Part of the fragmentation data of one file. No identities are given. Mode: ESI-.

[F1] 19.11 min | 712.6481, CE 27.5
m=61.9883;h=1.00 m=98.3355;h=0.18

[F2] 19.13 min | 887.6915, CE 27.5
m=61.9883;h=1.00 m=72.9932;h=0.06 m=75.0088;h=0.09 m=78.9591;h=0.07

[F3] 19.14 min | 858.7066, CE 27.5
m=61.9882;h=1.00 m=78.9590;h=0.37

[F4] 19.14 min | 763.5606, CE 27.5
m=61.9883;h=1.00 m=78.9590;h=0.33

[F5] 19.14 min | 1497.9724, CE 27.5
m=146.9659;h=0.07 m=152.9958;h=0.43 m=279.2329;h=1.00 m=280.2370;h=0.15 m=281.2488;h=0.19 m=415.2257;h=0.11 m=697.4757;h=0.06 m=743.4631;h=0.06 m=1497.9556;h=0.06

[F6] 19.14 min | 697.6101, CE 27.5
m=61.9883;h=1.00

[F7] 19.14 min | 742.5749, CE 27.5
m=61.9883;h=1.00 m=78.9592;h=0.47

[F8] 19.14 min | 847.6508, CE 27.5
m=61.9883;h=1.00 m=78.9589;h=0.08 m=146.9660;h=0.05

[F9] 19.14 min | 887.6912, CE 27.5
m=61.9883;h=1.00 m=72.9930;h=0.11 m=75.0087;h=0.10 m=78.9588;h=0.10

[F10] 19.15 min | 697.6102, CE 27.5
m=61.9883;h=1.00 m=98.3361;h=0.02

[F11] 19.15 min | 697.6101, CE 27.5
m=61.9883;h=1.00

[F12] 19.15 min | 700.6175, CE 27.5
m=61.9883;h=0.58 m=63.9925;h=0.08 m=78.9590;h=1.00 m=96.9696;h=0.25

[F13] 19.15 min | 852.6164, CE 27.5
m=61.9883;h=1.00 m=146.9660;h=0.16

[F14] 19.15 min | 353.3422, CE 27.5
m=98.3353;h=0.05 m=353.3421;h=1.00

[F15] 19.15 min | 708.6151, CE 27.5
m=61.9883;h=0.65 m=72.9930;h=1.00 m=98.3343;h=0.28

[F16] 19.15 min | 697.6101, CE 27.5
m=61.9883;h=1.00

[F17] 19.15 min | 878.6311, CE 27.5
m=61.9883;h=1.00 m=63.9925;h=0.06 m=78.9591;h=0.06 m=146.9659;h=0.05

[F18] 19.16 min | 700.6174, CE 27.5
m=61.9883;h=0.69 m=63.9926;h=0.10 m=78.9590;h=1.00 m=96.9696;h=0.26

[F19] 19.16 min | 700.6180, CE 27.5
m=61.9883;h=0.67 m=63.9925;h=0.09 m=78.9590;h=1.00 m=96.9696;h=0.25

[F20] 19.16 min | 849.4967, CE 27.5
m=61.9883;h=1.00 m=78.9590;h=0.03 m=146.9659;h=0.13

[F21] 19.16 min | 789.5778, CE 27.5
m=61.9883;h=0.64 m=78.9590;h=1.00 m=96.9696;h=0.31 m=98.3363;h=0.22

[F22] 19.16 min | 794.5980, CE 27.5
m=61.9883;h=0.68 m=78.9590;h=0.26 m=115.9208;h=1.00 m=158.9755;h=0.47

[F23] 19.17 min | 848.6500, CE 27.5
m=61.9883;h=1.00 m=78.9590;h=0.02 m=146.9660;h=0.14

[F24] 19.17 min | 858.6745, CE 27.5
m=61.9882;h=1.00 m=78.9591;h=0.46

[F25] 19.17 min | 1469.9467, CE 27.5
m=146.9660;h=0.18 m=152.9959;h=0.21 m=279.2328;h=1.00 m=280.2356;h=0.07 m=415.2235;h=0.07 m=853.4340;h=0.13 m=1469.9475;h=0.33

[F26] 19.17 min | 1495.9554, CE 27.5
m=152.9960;h=0.30 m=279.2328;h=1.00 m=280.2358;h=0.08 m=415.2256;h=0.08 m=1495.9526;h=0.16

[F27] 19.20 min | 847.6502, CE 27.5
m=61.9883;h=1.00 m=78.9591;h=0.12 m=98.3380;h=0.07

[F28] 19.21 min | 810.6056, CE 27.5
m=61.9883;h=1.00 m=78.9590;h=0.10

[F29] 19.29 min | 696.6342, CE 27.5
m=61.9883;h=1.00 m=98.3339;h=0.09

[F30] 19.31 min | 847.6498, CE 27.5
m=61.9883;h=1.00 m=78.9590;h=0.09

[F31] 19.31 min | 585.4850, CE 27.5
m=61.9883;h=1.00 m=98.3350;h=0.28

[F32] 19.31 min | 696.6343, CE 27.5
m=61.9883;h=1.00 m=98.3331;h=0.13

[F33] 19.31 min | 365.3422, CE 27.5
m=61.9883;h=0.17 m=98.3354;h=0.07 m=146.9660;h=0.26 m=365.3422;h=1.00

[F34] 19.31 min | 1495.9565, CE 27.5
m=152.9958;h=0.32 m=279.2328;h=1.00 m=415.2256;h=0.11 m=695.4619;h=0.10

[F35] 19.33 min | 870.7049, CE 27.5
m=61.9883;h=1.00 m=98.3354;h=0.29

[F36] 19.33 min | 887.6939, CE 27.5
m=61.9883;h=1.00

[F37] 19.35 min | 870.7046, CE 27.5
m=61.9883;h=1.00 m=98.3341;h=0.47

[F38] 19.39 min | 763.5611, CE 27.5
m=61.9882;h=1.00 m=78.9589;h=0.28

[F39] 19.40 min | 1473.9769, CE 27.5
m=152.9958;h=0.39 m=279.2329;h=1.00 m=280.2365;h=0.10 m=281.2480;h=0.13 m=305.2487;h=0.13 m=415.2258;h=0.11 m=433.2358;h=0.04 m=695.4636;h=0.04 m=721.4781;h=0.04 m=1473.9730;h=0.09

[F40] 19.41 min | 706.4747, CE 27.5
m=61.9883;h=1.00 m=98.3365;h=0.07

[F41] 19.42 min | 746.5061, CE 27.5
m=61.9883;h=1.00 m=98.3370;h=0.15

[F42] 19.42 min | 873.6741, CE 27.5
m=61.9883;h=1.00 m=78.9589;h=0.07

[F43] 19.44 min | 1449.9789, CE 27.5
m=152.9958;h=0.34 m=279.2327;h=1.00 m=280.2361;h=0.09 m=281.2484;h=0.19 m=415.2251;h=0.09 m=433.2354;h=0.03 m=695.4651;h=0.05 m=697.4804;h=0.05 m=1449.9797;h=0.05

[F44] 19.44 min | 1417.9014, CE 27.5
m=125.0970;h=0.10 m=152.9958;h=0.72 m=211.1337;h=0.13 m=229.1434;h=0.08 m=279.2328;h=1.00 m=280.2364;h=0.18 m=281.2483;h=0.30 m=415.2240;h=0.08

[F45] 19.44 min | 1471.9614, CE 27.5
m=146.9655;h=0.02 m=152.9959;h=0.25 m=254.9438;h=0.04 m=279.2328;h=1.00 m=280.2362;h=0.09 m=281.2484;h=0.20 m=415.2252;h=0.06 m=853.4390;h=0.05 m=855.4512;h=0.06 m=1471.9596;h=0.33

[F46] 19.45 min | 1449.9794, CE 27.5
m=152.9958;h=0.35 m=279.2328;h=1.00 m=280.2363;h=0.09 m=281.2484;h=0.19 m=415.2252;h=0.12 m=433.2356;h=0.04 m=695.4655;h=0.06 m=697.4799;h=0.06 m=1449.9801;h=0.06

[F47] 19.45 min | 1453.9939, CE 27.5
m=152.9958;h=0.66 m=153.9994;h=0.10 m=279.2328;h=1.00 m=280.2358;h=0.80 m=281.2421;h=0.44 m=282.2501;h=0.18 m=283.2542;h=0.10 m=415.2247;h=0.12

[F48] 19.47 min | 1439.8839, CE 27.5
m=152.9962;h=0.64 m=279.2329;h=1.00

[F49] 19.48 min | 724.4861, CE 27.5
m=61.9883;h=1.00 m=98.3365;h=0.28

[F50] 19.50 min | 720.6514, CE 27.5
m=61.9883;h=1.00 m=98.3380;h=0.39

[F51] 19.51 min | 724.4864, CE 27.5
m=61.9883;h=1.00 m=98.3364;h=0.32 m=279.2330;h=0.43

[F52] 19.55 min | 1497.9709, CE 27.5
m=152.9958;h=0.38 m=171.1027;h=0.08 m=211.1337;h=0.07 m=279.2328;h=1.00 m=280.2360;h=0.09 m=281.2486;h=0.15 m=307.2649;h=0.11 m=415.2241;h=0.09 m=697.4799;h=0.05 m=1497.9711;h=0.17

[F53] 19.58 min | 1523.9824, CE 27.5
m=152.9959;h=0.45 m=279.2328;h=1.00 m=280.2363;h=0.17 m=307.2639;h=0.18

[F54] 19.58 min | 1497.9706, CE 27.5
m=152.9958;h=0.38 m=171.1025;h=0.11 m=211.1338;h=0.07 m=279.2328;h=1.00 m=280.2361;h=0.08 m=281.2486;h=0.15 m=307.2644;h=0.11 m=415.2246;h=0.09 m=697.4778;h=0.05 m=1497.9717;h=0.23

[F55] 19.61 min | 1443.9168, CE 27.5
m=146.9660;h=0.14 m=152.9959;h=0.53 m=279.2328;h=1.00 m=280.2365;h=0.18 m=307.2638;h=0.12

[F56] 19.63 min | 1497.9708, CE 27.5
m=152.9958;h=0.38 m=171.1023;h=0.08 m=211.1336;h=0.10 m=279.2328;h=1.00 m=280.2360;h=0.09 m=281.2483;h=0.15 m=307.2636;h=0.12 m=415.2242;h=0.11 m=881.4622;h=0.05 m=1497.9692;h=0.21

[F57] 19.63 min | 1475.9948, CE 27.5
m=152.9958;h=0.36 m=279.2327;h=1.00 m=280.2360;h=0.09 m=281.2483;h=0.04 m=307.2641;h=0.18 m=415.2249;h=0.12 m=433.2359;h=0.05 m=695.4653;h=0.06 m=723.4969;h=0.05 m=1475.9917;h=0.05

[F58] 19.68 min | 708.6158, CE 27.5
m=59.0138;h=0.74 m=61.9883;h=1.00 m=392.3904;h=0.31 m=648.6288;h=0.24

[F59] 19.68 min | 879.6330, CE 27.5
m=61.9883;h=1.00 m=98.3357;h=0.15

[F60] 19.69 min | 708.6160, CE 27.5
m=59.0137;h=0.65 m=61.9883;h=1.00 m=392.3903;h=0.30

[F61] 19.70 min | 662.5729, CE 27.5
m=61.9882;h=1.00 m=98.3347;h=0.30

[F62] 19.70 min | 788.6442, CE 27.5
m=61.9883;h=0.70 m=78.9590;h=0.13 m=96.9602;h=0.18 m=139.0071;h=1.00

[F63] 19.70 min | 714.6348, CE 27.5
m=61.9883;h=1.00 m=62.9853;h=0.03 m=63.9925;h=0.15 m=68.9098;h=0.02 m=78.9590;h=0.10 m=96.9696;h=0.02 m=146.9657;h=0.02

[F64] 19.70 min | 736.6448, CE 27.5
m=61.9883;h=0.66 m=87.0087;h=1.00 m=98.3359;h=0.24

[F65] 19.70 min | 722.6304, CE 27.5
m=61.9883;h=0.46 m=72.9930;h=1.00 m=98.3343;h=0.18

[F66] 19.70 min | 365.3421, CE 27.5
m=61.9883;h=0.20 m=146.9661;h=0.30 m=365.3423;h=1.00

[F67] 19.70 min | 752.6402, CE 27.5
m=61.9883;h=0.83 m=75.0087;h=1.00 m=103.0038;h=0.42

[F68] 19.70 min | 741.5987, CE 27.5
m=61.9883;h=1.00 m=146.9659;h=0.19

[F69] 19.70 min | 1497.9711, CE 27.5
m=152.9960;h=0.44 m=171.1019;h=0.10 m=279.2327;h=1.00 m=281.2481;h=0.12 m=307.2638;h=0.10 m=415.2250;h=0.09 m=1497.9612;h=0.33

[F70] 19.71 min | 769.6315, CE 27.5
m=61.9883;h=1.00 m=279.2322;h=0.21

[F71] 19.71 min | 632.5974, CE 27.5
m=61.9882;h=0.91 m=78.9592;h=1.00

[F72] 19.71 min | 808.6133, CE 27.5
m=61.9883;h=0.26 m=98.3350;h=0.03 m=115.9207;h=1.00 m=158.9755;h=0.49

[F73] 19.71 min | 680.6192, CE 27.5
m=61.9883;h=0.66 m=98.3370;h=0.16 m=367.3579;h=1.00

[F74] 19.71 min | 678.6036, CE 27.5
m=61.9883;h=1.00 m=98.3352;h=0.42

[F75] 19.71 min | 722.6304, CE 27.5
m=61.9883;h=0.34 m=68.9172;h=0.11 m=72.9931;h=1.00 m=98.3359;h=0.13

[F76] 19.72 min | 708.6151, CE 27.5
m=59.0137;h=1.00 m=61.9883;h=0.98 m=392.3884;h=0.49 m=648.6323;h=0.35

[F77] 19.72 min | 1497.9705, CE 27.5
m=152.9958;h=0.43 m=211.1342;h=0.05 m=279.2328;h=1.00 m=280.2370;h=0.05 m=281.2483;h=0.13 m=307.2638;h=0.07 m=415.2249;h=0.07 m=1497.9806;h=0.25

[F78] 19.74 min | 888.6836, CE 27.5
m=61.9883;h=1.00 m=98.3356;h=0.18

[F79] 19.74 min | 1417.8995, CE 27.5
m=152.9959;h=0.69 m=279.2328;h=1.00 m=280.2353;h=0.20 m=281.2473;h=0.27

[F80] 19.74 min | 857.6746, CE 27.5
m=61.9883;h=1.00 m=78.9589;h=0.35

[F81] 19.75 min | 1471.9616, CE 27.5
m=152.9959;h=0.30 m=279.2326;h=1.00 m=280.2359;h=0.09 m=281.2480;h=0.16 m=855.4597;h=0.07 m=1471.9657;h=0.35

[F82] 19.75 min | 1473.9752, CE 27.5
m=152.9959;h=0.43 m=279.2329;h=1.00 m=280.2352;h=0.22 m=281.2492;h=0.18 m=1473.9628;h=0.20

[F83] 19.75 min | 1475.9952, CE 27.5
m=152.9958;h=0.35 m=279.2327;h=1.00 m=280.2358;h=0.08 m=281.2486;h=0.06 m=307.2639;h=0.17 m=415.2250;h=0.11 m=433.2363;h=0.05 m=695.4677;h=0.05 m=723.4975;h=0.05 m=1475.9932;h=0.05

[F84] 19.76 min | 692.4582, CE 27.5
m=61.9883;h=1.00 m=98.3350;h=0.19

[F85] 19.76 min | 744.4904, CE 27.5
m=61.9883;h=1.00 m=98.3359;h=0.05

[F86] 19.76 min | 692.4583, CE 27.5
m=61.9883;h=1.00 m=98.3374;h=0.10

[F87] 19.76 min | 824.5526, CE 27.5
m=61.9883;h=1.00 m=98.3337;h=0.04

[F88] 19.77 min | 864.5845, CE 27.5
m=61.9883;h=1.00 m=146.9664;h=0.07

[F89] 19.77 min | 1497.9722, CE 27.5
m=152.9959;h=0.37 m=279.2328;h=1.00 m=281.2491;h=0.13 m=1497.9525;h=0.20

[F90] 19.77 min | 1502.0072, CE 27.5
m=152.9959;h=0.49 m=279.2326;h=1.00 m=280.2363;h=0.16 m=305.2475;h=0.23 m=307.2649;h=0.19 m=415.2253;h=0.11

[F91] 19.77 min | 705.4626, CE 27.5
m=61.9883;h=1.00 m=98.3351;h=0.13

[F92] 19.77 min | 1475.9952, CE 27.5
m=152.9958;h=0.40 m=279.2328;h=1.00 m=280.2362;h=0.08 m=281.2483;h=0.06 m=305.2483;h=0.05 m=307.2640;h=0.16 m=415.2253;h=0.10 m=695.4659;h=0.05 m=723.4980;h=0.04 m=1475.9900;h=0.06

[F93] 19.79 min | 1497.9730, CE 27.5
m=152.9958;h=0.32 m=171.1030;h=0.08 m=279.2328;h=1.00 m=280.2357;h=0.08 m=281.2480;h=0.10 m=307.2637;h=0.09 m=415.2257;h=0.10 m=1497.9823;h=0.25

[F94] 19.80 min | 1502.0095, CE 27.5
m=152.9960;h=0.56 m=279.2329;h=1.00 m=305.2475;h=0.26 m=307.2635;h=0.20 m=415.2225;h=0.17

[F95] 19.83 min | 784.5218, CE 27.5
m=61.9883;h=1.00 m=98.3355;h=0.07

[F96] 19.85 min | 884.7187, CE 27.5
m=61.9883;h=1.00 m=146.9659;h=0.33

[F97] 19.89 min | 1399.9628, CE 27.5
m=146.9659;h=0.16 m=152.9958;h=0.92 m=171.1021;h=0.16 m=227.2016;h=0.46 m=255.2328;h=0.27 m=279.2329;h=1.00 m=280.2352;h=0.17 m=281.2482;h=0.63

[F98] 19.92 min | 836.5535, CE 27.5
m=61.9883;h=1.00 m=98.3364;h=0.07

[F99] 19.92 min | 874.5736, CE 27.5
m=61.9883;h=1.00 m=78.9590;h=0.03

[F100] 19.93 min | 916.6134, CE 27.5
m=98.3344;h=0.49 m=129.9757;h=1.00

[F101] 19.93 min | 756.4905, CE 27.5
m=61.9883;h=1.00 m=78.9590;h=0.07

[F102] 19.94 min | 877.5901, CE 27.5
m=61.9883;h=1.00 m=98.3363;h=0.06

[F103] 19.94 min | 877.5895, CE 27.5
m=61.9883;h=1.00 m=98.3345;h=0.10

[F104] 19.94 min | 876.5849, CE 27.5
m=61.9883;h=1.00 m=78.9592;h=0.04 m=98.3364;h=0.05

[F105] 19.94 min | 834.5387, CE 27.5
m=61.9883;h=1.00 m=98.3356;h=0.14

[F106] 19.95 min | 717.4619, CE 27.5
m=61.9883;h=1.00 m=98.3383;h=0.15

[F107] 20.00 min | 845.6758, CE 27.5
m=61.9883;h=1.00 m=98.3343;h=0.24

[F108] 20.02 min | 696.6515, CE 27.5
m=61.9883;h=1.00 m=98.3326;h=0.17

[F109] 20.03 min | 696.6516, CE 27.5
m=61.9883;h=1.00 m=98.3344;h=0.26

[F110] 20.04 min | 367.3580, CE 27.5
m=61.9883;h=0.40 m=146.9661;h=0.72 m=367.3579;h=1.00

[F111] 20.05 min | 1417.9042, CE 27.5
m=146.9660;h=0.23 m=152.9957;h=0.82 m=211.1339;h=0.39 m=279.2329;h=1.00 m=281.2481;h=0.41

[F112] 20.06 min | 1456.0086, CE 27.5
m=152.9958;h=0.63 m=279.2326;h=1.00 m=280.2354;h=0.52 m=281.2451;h=0.49 m=282.2510;h=0.29

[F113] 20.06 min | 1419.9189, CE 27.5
m=152.9957;h=1.00 m=279.2330;h=0.93 m=281.2487;h=0.67

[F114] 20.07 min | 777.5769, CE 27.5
m=61.9883;h=1.00 m=78.9590;h=0.23

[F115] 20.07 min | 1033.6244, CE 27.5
m=98.3353;h=0.39 m=146.9660;h=1.00

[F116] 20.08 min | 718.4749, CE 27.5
m=61.9883;h=1.00 m=98.3337;h=0.09

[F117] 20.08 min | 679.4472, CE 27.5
m=61.9883;h=1.00 m=98.3351;h=0.15

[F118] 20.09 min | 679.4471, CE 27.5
m=61.9883;h=1.00 m=98.3353;h=0.21
